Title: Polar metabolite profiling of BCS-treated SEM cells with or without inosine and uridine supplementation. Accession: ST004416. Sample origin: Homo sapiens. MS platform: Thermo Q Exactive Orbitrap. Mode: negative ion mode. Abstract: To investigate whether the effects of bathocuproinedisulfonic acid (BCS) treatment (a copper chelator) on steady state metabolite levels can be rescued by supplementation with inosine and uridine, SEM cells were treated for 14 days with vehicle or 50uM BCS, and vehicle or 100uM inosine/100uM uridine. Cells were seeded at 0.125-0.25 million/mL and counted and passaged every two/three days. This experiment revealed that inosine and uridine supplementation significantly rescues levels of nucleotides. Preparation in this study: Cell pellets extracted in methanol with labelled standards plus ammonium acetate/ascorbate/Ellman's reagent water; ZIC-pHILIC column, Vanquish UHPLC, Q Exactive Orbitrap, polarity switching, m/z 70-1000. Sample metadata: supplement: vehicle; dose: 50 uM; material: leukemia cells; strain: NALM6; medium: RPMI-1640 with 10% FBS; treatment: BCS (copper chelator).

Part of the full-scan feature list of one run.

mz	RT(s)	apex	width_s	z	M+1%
247.063	419	1.9e5	17	-	-
391.000	419	1.9e5	14	-	-
184.980	419	1.7e5	37	-	-
163.081	420	7.7e5	21	-	-
98.025	420	3.5e5	65	-	-
103.032	420	2.5e5	15	-	-
338.072	420	2.2e5	15	-	-
112.005	420	2.1e5	33	-	-
163.002	420	1.6e5	7	-	-
83.762	420	1.5e5	29	-	-
137.106	420	1.5e5	12	-	-
189.041	421	1.2e6	27	-	-
153.032	421	3.1e5	76	-	-
377.034	421	3.0e5	27	-	-
370.016	421	2.8e5	20	-	-
73.029	421	2.4e5	14	-	-
146.047	421	2.3e5	8	-	-
263.065	421	1.9e5	9	-	-
127.022	421	1.5e5	29	-	-
131.000	421	1.4e5	31	-	-
255.233	422	1.3e6	74	-	-
312.172	422	2.2e5	47	-	-
379.088	422	2.1e5	22	-	-
315.033	422	1.8e5	12	-	-
89.044	422	1.3e5	13	-	-
376.050	423	5.7e5	21	-	-
86.025	423	4.7e5	50	-	-
179.057	423	3.5e5	61	-	-
247.027	423	2.8e5	20	-	-
348.056	423	2.6e5	15	-	-
165.021	423	1.8e5	25	-	-
199.171	423	1.7e5	12	-	-
72.993	423	1.5e5	31	-	-
375.057	423	1.4e5	13	-	-
334.057	424	6.2e5	14	-	-
182.076	424	4.1e5	15	-	-
324.098	424	2.6e5	8	-	-
230.068	424	1.4e5	10	-	-
291.053	426	9.4e5	25	-	-
320.062	426	4.2e5	27	1	31
185.010	426	2.7e5	13	-	-
304.067	426	2.1e5	30	-	-
193.009	426	1.8e5	16	-	-
354.093	426	1.7e5	12	-	-
144.032	426	1.6e5	15	-	-
129.032	426	9.9e4	8	-	-
352.093	427	4.0e5	14	-	-
465.069	427	2.4e5	21	-	-
323.026	427	2.2e5	10	-	-
368.966	427	1.2e5	10	-	-
100.986	428	1.3e5	17	-	-
284.268	428	1.1e5	12	-	-
353.090	429	1.2e6	16	-	-
362.054	429	9.9e5	20	-	-
325.095	429	6.7e5	17	-	-
114.021	429	4.3e5	23	-	-
391.069	429	2.9e5	33	-	-
275.002	429	2.7e5	21	-	-
128.984	429	2.7e5	30	-	-
239.004	429	1.7e5	16	-	-
279.072	429	1.1e5	10	-	-
160.026	430	8.1e5	21	-	-
318.064	430	3.3e5	29	-	-
397.008	430	2.0e5	17	-	-
123.903	430	1.4e5	9	-	-
139.024	430	1.1e5	10	-	-
248.078	430	1.0e5	9	-	-
821.577	430	9.1e4	7	-	-
71.014	431	1.6e6	28	-	-
361.057	431	3.7e5	8	-	-
216.052	431	1.7e5	25	-	-
422.996	431	1.7e5	20	-	-
226.040	431	1.5e5	12	-	-
297.883	431	1.4e5	9	-	-
274.056	431	1.2e5	13	-	-
281.051	432	1.1e6	32	-	-
343.052	432	8.4e5	13	-	-
346.059	432	2.9e5	28	-	-
305.032	432	2.6e5	29	-	-
341.975	432	2.4e5	27	-	-
96.977	432	1.7e5	25	-	-
245.971	432	1.5e5	17	-	-
84.009	432	1.4e5	17	-	-
395.045	432	1.3e5	6	-	-
273.976	432	1.1e5	8	-	-
187.026	432	9.4e4	7	-	-
80.965	434	1.0e6	61	-	-
100.040	434	5.7e5	44	-	-
380.064	434	5.0e5	27	-	-
382.052	434	4.3e5	32	-	-
76.970	434	3.6e5	53	-	-
266.999	434	1.5e5	12	-	-
193.036	434	1.5e5	13	-	-
198.987	434	1.4e5	14	-	-
393.981	434	1.4e5	12	-	-
538.010	434	1.3e5	7	-	-
332.031	434	1.3e5	12	-	-
416.947	434	1.1e5	9	-	-
133.016	435	4.8e5	50	-	-
157.124	435	3.5e5	25	-	-
